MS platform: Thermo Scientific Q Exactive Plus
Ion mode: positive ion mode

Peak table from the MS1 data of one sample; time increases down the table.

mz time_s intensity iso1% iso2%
560.989 679 7.5e5 - -
615.724 679 7.5e5 - -
566.664 679 6.9e5 89 -
373.274 680 4.3e6 27 -
645.716 680 2.1e6 96 -
426.321 680 1.7e6 - -
564.555 680 7.9e5 - -
564.355 680 7.8e5 - -
547.648 680 7.8e5 90 -
640.041 680 7.0e5 103 -
634.365 680 6.4e5 96 -
628.689 680 6.0e5 86 -
621.361 680 5.2e5 - -
422.290 681 2.3e6 - -
660.391 681 1.8e6 99 -
387.253 681 1.1e6 - -
562.324 681 8.5e5 72 -
403.102 681 7.8e5 - -
575.664 681 6.5e5 78 -
654.716 681 6.2e5 85 -
643.699 681 5.0e5 60 -
538.337 682 2.7e6 31 -
675.067 682 1.7e6 112 -
368.264 682 8.9e5 18 -
582.166 682 8.7e5 - -
590.970 682 8.0e5 - -
599.334 682 7.5e5 - -
582.367 682 6.4e5 - -
590.770 682 6.1e5 - -
581.964 682 6.0e5 - -
590.339 682 4.9e5 - -
576.999 682 8.6e5 - -
669.391 682 5.8e5 96 -
591.171 682 5.1e5 - -
246.161 682 4.8e5 - -
689.742 683 1.5e6 101 -
591.675 683 8.4e5 88 -
608.581 683 6.0e5 - -
684.066 683 5.2e5 93 -
704.417 684 1.1e6 115 -
